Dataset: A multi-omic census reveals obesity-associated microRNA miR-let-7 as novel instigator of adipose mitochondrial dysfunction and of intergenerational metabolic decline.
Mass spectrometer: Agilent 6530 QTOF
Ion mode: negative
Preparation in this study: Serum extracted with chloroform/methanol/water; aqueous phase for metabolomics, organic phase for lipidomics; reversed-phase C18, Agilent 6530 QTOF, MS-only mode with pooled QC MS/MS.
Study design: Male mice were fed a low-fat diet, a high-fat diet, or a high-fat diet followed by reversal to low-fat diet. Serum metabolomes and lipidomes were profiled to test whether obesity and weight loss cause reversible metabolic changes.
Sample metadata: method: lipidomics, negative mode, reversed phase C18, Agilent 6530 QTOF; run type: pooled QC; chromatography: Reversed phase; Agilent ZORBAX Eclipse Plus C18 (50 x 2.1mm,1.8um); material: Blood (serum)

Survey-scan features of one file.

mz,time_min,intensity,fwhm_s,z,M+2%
288.015,5.73,1.7e3,5,-,-
335.219,5.73,1.6e3,11,-,-
217.161,5.73,1.2e3,7,-,-
876.612,5.74,2.7e3,9,1,-
752.526,5.74,2.0e3,6,1,-
886.534,5.74,1.5e3,4,-,-
934.605,5.74,1.2e3,4,-,-
572.480,5.75,1.9e3,5,1,42
1084.599,5.75,1.8e3,7,1,-
650.496,5.75,1.6e3,6,-,-
934.615,5.75,1.2e3,5,-,-
778.592,5.76,2.2e3,6,1,-
217.122,5.76,1.9e3,6,-,-
788.617,5.76,1.9e3,9,1,-
627.538,5.76,1.6e3,7,1,-
599.531,5.76,1.6e3,6,-,-
269.243,5.76,1.3e3,3,-,-
537.506,5.76,2.4e3,7,1,-
582.507,5.76,1.9e3,6,1,-
520.910,5.76,1.2e3,55,-,-
752.593,5.76,1.2e3,3,-,-
741.524,5.76,1.1e3,9,-,-
656.884,5.76,1.1e3,28,-,-
831.550,5.77,3.3e3,3,-,-
203.031,5.77,1.6e3,7,-,-
365.265,5.77,1.5e3,40,-,-
283.032,5.78,2.1e3,106,-,-
309.180,5.78,1.4e3,5,-,-
821.571,5.80,2.1e3,7,-,-
219.003,5.80,1.1e3,6,-,-
653.466,5.81,2.2e3,8,1,-
639.565,5.81,1.6e3,8,-,-
904.627,5.82,3.2e3,8,1,29
511.349,5.82,1.8e3,20,1,-
236.974,5.83,1.4e3,7,-,-
806.532,5.84,2.0e3,12,-,-
236.970,5.84,1.6e3,9,-,-
813.617,5.84,1.1e3,4,-,-
855.585,5.86,2.4e3,7,-,-
292.030,5.86,2.0e3,4,-,-
753.601,5.86,1.2e3,7,-,-
584.511,5.86,1.1e3,11,-,-
929.628,5.86,2.1e3,7,-,-
946.581,5.86,1.2e3,9,1,-
156.028,5.86,1.1e3,17,-,-
726.539,5.87,2.3e3,10,-,-
288.015,5.87,1.5e3,3,-,-
878.601,5.87,1.2e3,5,-,-
899.615,5.88,3.0e3,5,-,-
812.624,5.88,1.7e3,8,1,-
802.607,5.88,1.2e3,5,-,-
896.615,5.88,1.1e3,8,-,-
135.029,5.89,1.4e3,13,-,-
309.185,5.89,1.2e3,6,-,-
1026.596,5.90,3.0e3,10,-,-
752.593,5.90,2.0e3,8,-,-
335.218,5.91,1.3e3,14,-,-
924.592,5.91,1.2e3,7,-,-
219.005,5.91,1.2e3,19,-,-
1681.211,5.92,1.1e3,8,-,-
547.435,5.93,3.3e3,7,1,-
1027.600,5.93,1.9e3,9,-,-
212.099,5.93,1.4e3,14,-,-
297.081,5.94,1.2e3,14,-,-
225.009,5.96,1.4e3,4,-,-
736.532,5.96,1.1e3,4,1,42
1108.600,5.96,1.5e3,9,1,-
1115.620,5.96,1.1e3,10,-,-
772.623,5.97,3.3e3,7,1,-
113.070,5.97,1.8e3,2,-,-
292.030,5.97,1.4e3,4,-,-
467.408,5.97,1.3e3,16,-,-
1190.602,5.97,1.1e3,9,-,-
886.609,5.97,1.1e3,10,-,-
778.617,5.98,2.2e3,8,1,-
489.393,5.98,1.8e3,10,1,-
740.601,5.98,1.5e3,7,-,-
195.082,5.98,1.4e3,11,-,-
918.623,5.99,2.6e3,7,1,-
838.641,5.99,1.9e3,7,1,-
1114.616,5.99,1.9e3,9,-,-
800.623,5.99,1.7e3,7,1,-
288.011,5.99,1.5e3,3,-,-
976.624,6.00,2.5e3,8,1,38
906.548,6.00,2.0e3,7,1,-
450.363,6.00,1.4e3,13,-,-
202.032,6.00,1.2e3,4,-,-
747.526,6.00,1.1e3,6,-,-
365.261,6.00,1.1e3,3,-,-
988.553,6.01,1.4e3,7,1,-
902.601,6.01,2.5e3,9,1,-
622.541,6.01,1.5e3,4,1,-
840.580,6.01,1.4e3,8,-,-
762.540,6.01,1.3e3,15,-,-
907.547,6.01,1.1e3,5,-,-
369.300,6.02,2.5e3,8,1,-
288.014,6.03,1.7e3,7,-,-
309.175,6.04,1.6e3,4,-,-
248.962,6.04,1.5e3,5,-,-
771.612,6.04,1.2e3,3,-,-
254.219,6.04,1.1e3,12,-,-
297.242,6.04,1.1e3,5,-,-
269.246,6.05,2.0e3,24,-,-
874.579,6.05,1.7e3,2,1,-
1006.543,6.05,1.2e3,6,-,-
637.468,6.05,1.7e3,6,1,-
770.601,6.06,2.3e3,8,-,-
760.529,6.06,2.3e3,13,1,-
736.526,6.06,1.7e3,14,-,-
924.575,6.06,1.4e3,4,-,-
878.567,6.06,1.4e3,5,1,-
321.001,6.06,1.2e3,13,-,-
1012.554,6.07,2.6e3,6,1,25
582.543,6.07,2.4e3,7,-,-
511.352,6.07,1.5e3,29,-,-
856.612,6.07,1.3e3,8,1,-
1028.610,6.08,2.1e3,8,-,-
874.598,6.08,1.4e3,10,-,-
1116.632,6.09,2.4e3,7,-,-
796.585,6.09,2.2e3,7,1,-
269.090,6.09,2.0e3,13,-,-
287.993,6.09,1.7e3,4,-,-
782.537,6.09,1.2e3,7,-,-
851.547,6.09,1.2e3,7,-,-
1198.636,6.10,1.1e3,7,-,-
798.638,6.10,1.5e3,7,-,-
826.636,6.10,1.5e3,4,1,-
773.563,6.10,1.3e3,4,-,-
1029.614,6.10,1.1e3,10,-,-
1110.615,6.11,1.7e3,8,1,-
393.372,6.11,1.7e3,11,-,-
1117.634,6.11,1.5e3,8,-,-
335.034,6.11,1.4e3,10,-,-
1192.615,6.11,1.3e3,9,1,-
291.198,6.13,2.5e3,34,-,-
113.069,6.13,2.0e3,6,-,-
195.082,6.13,1.7e3,8,-,-
269.088,6.14,1.7e3,5,-,-
340.125,6.14,1.6e3,26,-,-
235.129,6.14,1.2e3,20,-,-
225.004,6.15,2.3e3,11,-,-
165.040,6.15,2.0e3,6,-,-
225.060,6.15,2.0e3,8,-,-
610.538,6.15,1.7e3,7,1,-
309.174,6.15,1.4e3,2,-,-
925.656,6.15,2.0e3,16,-,-
940.627,6.15,1.7e3,8,1,-
241.216,6.15,1.7e3,29,-,-
703.546,6.15,1.5e3,8,-,-
284.267,6.15,1.3e3,46,-,-
565.446,6.16,2.6e3,6,1,-
702.543,6.18,2.6e3,10,-,-
595.539,6.18,2.1e3,8,1,-
212.099,6.18,1.4e3,16,-,-
823.585,6.18,1.3e3,9,-,-
321.003,6.18,1.1e3,2,-,-
155.000,6.19,2.6e3,17,-,-
1092.632,6.20,3.1e3,11,-,-
772.586,6.20,2.7e3,9,-,-
876.619,6.20,2.2e3,8,1,-
300.010,6.20,1.7e3,94,-,-
901.603,6.20,1.2e3,11,-,-
883.627,6.20,2.4e3,13,-,-
793.559,6.20,2.1e3,7,-,-
822.583,6.20,2.1e3,9,-,-
832.597,6.20,1.8e3,4,-,-
906.625,6.21,2.0e3,11,1,-
269.093,6.21,2.0e3,8,-,-
203.029,6.21,1.5e3,29,-,-
1087.618,6.21,1.2e3,12,1,-
900.600,6.22,1.6e3,10,-,-
1168.615,6.22,1.6e3,12,-,-
904.585,6.22,1.3e3,6,1,-
563.461,6.22,1.2e3,8,1,-
1034.648,6.22,1.2e3,8,-,-
1004.612,6.23,2.7e3,8,1,-
217.121,6.23,2.0e3,13,-,-
1012.632,6.23,1.5e3,11,-,-
824.567,6.23,1.4e3,9,-,-
773.589,6.23,1.1e3,8,-,-
225.007,6.24,2.1e3,5,-,-
1093.635,6.24,2.0e3,10,1,-
309.178,6.24,1.4e3,6,-,-
833.605,6.24,1.2e3,4,-,-
667.516,6.24,1.1e3,20,-,-
288.013,6.25,1.9e3,11,-,-
1086.616,6.25,1.7e3,14,-,-
852.614,6.25,1.5e3,7,-,-
254.220,6.25,1.3e3,46,-,-
1169.621,6.25,1.1e3,7,1,-
864.641,6.25,1.2e3,7,-,-
365.033,6.25,1.2e3,28,-,-
951.672,6.26,3.3e3,8,-,-
155.000,6.26,2.3e3,3,-,-
352.213,6.26,2.1e3,103,-,-
880.642,6.26,1.5e3,25,-,-
1174.633,6.26,1.3e3,12,-,-
884.628,6.26,1.3e3,7,-,-
830.626,6.27,2.1e3,9,-,-
225.012,6.27,2.1e3,4,-,-
422.133,6.27,1.6e3,13,-,-
1033.678,6.27,1.2e3,8,-,-
850.592,6.27,1.1e3,3,-,-
878.627,6.28,2.4e3,11,1,-
879.626,6.29,1.3e3,5,-,-
353.210,6.29,1.3e3,5,-,-
757.620,6.29,1.2e3,7,-,-
796.623,6.29,1.1e3,8,1,-
401.138,6.29,1.3e3,13,-,-
800.623,6.30,1.5e3,9,1,-
936.627,6.30,1.1e3,7,1,-
482.151,6.31,1.3e3,14,-,-
463.375,6.32,1.5e3,17,-,-
836.622,6.32,1.5e3,9,1,-
359.003,6.33,1.5e3,6,-,-
195.083,6.33,1.4e3,8,-,-
447.034,6.33,1.2e3,30,-,-
824.642,6.34,1.6e3,5,-,-
197.049,6.34,2.2e3,60,-,-
138.020,6.34,1.2e3,36,-,-
202.033,6.34,1.2e3,28,-,-
914.640,6.34,1.1e3,7,-,-
422.130,6.35,2.2e3,12,-,-
225.011,6.35,1.8e3,2,-,-
382.012,6.35,1.2e3,39,-,-
221.004,6.35,1.1e3,5,-,-
808.546,6.36,2.2e3,7,-,-
786.644,6.36,1.7e3,8,1,-
1191.767,6.36,1.2e3,5,-,-
633.039,6.36,1.2e3,5,-,-
253.032,6.37,1.9e3,34,-,-
247.170,6.37,1.3e3,8,-,-
203.031,6.37,1.2e3,5,-,-
423.137,6.37,1.1e3,9,-,-
481.424,6.38,2.0e3,14,1,-
421.159,6.38,1.5e3,7,-,-
1085.720,6.39,2.5e3,6,1,-
792.574,6.39,2.1e3,2,1,-
374.994,6.39,1.9e3,14,-,-
939.669,6.39,1.7e3,8,-,-
822.625,6.39,1.3e3,6,1,-
1020.556,6.39,2.7e3,7,1,-
382.376,6.39,2.1e3,20,-,-
309.177,6.39,1.9e3,5,-,-
353.205,6.39,1.6e3,21,-,-
417.033,6.39,1.2e3,17,-,-
745.557,6.40,2.6e3,8,1,-
826.616,6.40,1.9e3,3,-,-
1102.559,6.40,1.4e3,7,1,-
886.555,6.40,1.3e3,6,-,-
938.555,6.41,3.1e3,7,1,-
862.630,6.41,1.9e3,10,1,-
900.667,6.41,1.8e3,16,1,43
827.632,6.41,1.3e3,4,-,-
358.998,6.41,1.2e3,17,-,-
914.555,6.42,2.6e3,8,-,-
113.070,6.42,2.3e3,4,-,-
269.245,6.42,1.5e3,16,-,-
174.002,6.42,1.4e3,11,-,-
892.588,6.42,1.4e3,6,-,-
884.640,6.42,1.2e3,14,-,-
824.620,6.42,1.1e3,6,-,-
996.553,6.43,2.1e3,7,1,-
121.031,6.43,1.8e3,137,-,-
730.567,6.43,1.7e3,7,-,-
812.656,6.43,1.1e3,7,1,-
1078.556,6.43,1.1e3,7,1,-
792.567,6.44,1.6e3,4,-,-
941.604,6.44,1.3e3,2,-,-
810.563,6.44,2.4e3,8,1,-
422.136,6.44,1.9e3,5,-,-
219.008,6.44,1.2e3,9,-,-
265.147,6.45,2.7e3,30,-,-
545.454,6.45,2.4e3,7,1,-
421.156,6.45,1.8e3,6,-,-
1104.577,6.45,1.3e3,9,-,-
930.639,6.45,1.3e3,6,-,-
1023.577,6.45,1.3e3,9,-,-
531.440,6.45,1.2e3,6,-,-
423.144,6.46,1.2e3,9,-,-
956.641,6.46,1.2e3,8,-,-
430.157,6.46,1.2e3,34,-,-
309.174,6.47,2.1e3,12,-,-
1037.647,6.47,1.4e3,13,-,-
325.186,6.47,1.1e3,6,-,-
940.584,6.48,3.1e3,6,1,-
1022.572,6.48,2.5e3,8,-,-
134.046,6.48,1.3e3,34,-,-
852.634,6.48,1.2e3,8,-,-
875.640,6.48,1.1e3,10,-,-
860.608,6.49,1.7e3,3,-,-
600.511,6.49,1.7e3,7,1,49
564.532,6.49,1.4e3,7,1,-
311.166,6.49,1.2e3,20,-,-
915.585,6.49,1.2e3,5,-,-
678.529,6.49,1.1e3,7,-,-
916.572,6.49,2.3e3,6,1,28
998.569,6.50,2.1e3,7,1,30
1118.664,6.50,1.3e3,9,-,-
195.086,6.51,1.2e3,4,-,-
667.596,6.52,2.0e3,8,1,-
499.170,6.52,2.0e3,92,-,-
1036.645,6.52,1.9e3,14,-,-
421.161,6.52,1.7e3,2,-,-
869.632,6.52,1.4e3,2,-,-
423.136,6.52,1.1e3,10,-,-
489.280,6.53,2.6e3,96,-,-
955.646,6.53,2.2e3,16,-,-
233.027,6.53,1.2e3,3,-,-
801.568,6.53,1.1e3,6,-,-
836.573,6.53,1.1e3,5,-,-
288.013,6.54,1.5e3,5,-,-
859.671,6.54,1.3e3,4,-,-
924.671,6.54,3.0e3,7,1,32
878.647,6.54,2.1e3,8,1,-
225.008,6.54,1.6e3,6,-,-
253.031,6.54,1.6e3,19,-,-
241.217,6.54,1.5e3,22,-,-
563.467,6.54,1.4e3,4,-,-
1002.640,6.54,1.2e3,6,-,-
341.111,6.55,2.4e3,62,-,-
956.659,6.55,2.0e3,8,1,-
340.124,6.55,2.0e3,14,-,-
241.215,6.55,1.4e3,12,-,-
197.962,6.55,1.1e3,17,-,-
826.640,6.56,1.1e3,6,1,-
172.030,6.56,1.1e3,10,-,-
978.642,6.57,2.2e3,7,1,-
802.578,6.57,1.5e3,6,-,-
449.000,6.57,1.2e3,26,-,-
157.083,6.57,1.2e3,10,-,-
202.032,6.57,1.1e3,10,-,-
860.628,6.58,2.6e3,6,1,-
335.034,6.58,1.7e3,42,-,-
862.639,6.58,1.7e3,7,-,-
138.019,6.58,1.4e3,5,-,-
240.098,6.58,1.2e3,3,-,-
899.653,6.59,2.0e3,10,-,-
358.998,6.59,1.2e3,7,-,-
319.230,6.60,1.6e3,14,-,-
212.099,6.60,1.3e3,16,-,-
772.636,6.60,1.2e3,9,-,-
335.220,6.61,1.1e3,27,-,-
1003.661,6.62,2.0e3,9,1,34
821.627,6.62,1.9e3,8,1,57
581.430,6.62,1.9e3,6,1,-
1173.685,6.62,1.6e3,6,1,-
1085.667,6.62,1.6e3,8,1,-
1167.670,6.62,1.4e3,6,1,-
269.247,6.62,1.4e3,2,-,-
1091.682,6.63,2.5e3,9,1,38
311.170,6.63,1.2e3,11,-,-
400.146,6.63,3.0e3,113,-,-
269.092,6.63,1.9e3,17,-,-
888.664,6.63,1.3e3,9,1,-
101.020,6.63,1.1e3,4,-,-
771.636,6.64,2.4e3,8,-,-
869.651,6.64,2.1e3,8,-,-
225.011,6.64,1.5e3,3,-,-
926.674,6.64,1.3e3,8,-,-
297.081,6.64,1.2e3,20,-,-
313.079,6.65,3.1e3,7,-,-
914.657,6.66,2.7e3,9,-,-
269.087,6.66,2.1e3,23,-,-
240.059,6.66,1.2e3,7,-,-
970.712,6.66,1.2e3,14,1,-
172.029,6.66,1.1e3,3,-,-
910.659,6.67,3.3e3,8,1,-
942.682,6.67,2.7e3,7,1,-
699.520,6.67,1.4e3,8,-,-
269.243,6.67,1.4e3,21,-,-
288.027,6.67,1.3e3,5,-,-
704.554,6.67,1.2e3,11,1,-
719.530,6.67,1.1e3,10,-,-
836.632,6.68,2.2e3,9,-,-
217.122,6.68,1.9e3,10,-,-
890.688,6.68,1.8e3,10,1,-
859.663,6.68,1.7e3,13,-,-
930.653,6.68,1.6e3,8,1,-
723.524,6.68,1.4e3,7,-,-
253.035,6.68,1.3e3,5,-,-
365.031,6.68,1.2e3,12,-,-
915.657,6.68,1.7e3,7,-,-
838.636,6.68,1.4e3,7,1,-
482.150,6.68,1.3e3,32,-,-
873.017,6.68,1.2e3,4,-,-
797.652,6.69,3.0e3,8,-,-
804.613,6.69,2.5e3,8,1,-
1029.679,6.69,2.1e3,9,1,40
754.575,6.69,2.0e3,7,-,-
1199.702,6.69,1.9e3,10,-,-
1111.683,6.69,1.6e3,10,1,-
833.642,6.69,1.1e3,10,-,-
1117.699,6.70,3.3e3,8,1,28
837.638,6.70,1.3e3,4,-,-
423.142,6.70,1.2e3,4,-,-
650.571,6.71,3.3e3,8,1,-
155.001,6.71,2.1e3,42,-,-
340.125,6.71,1.8e3,48,-,-
1193.685,6.71,1.6e3,9,1,-
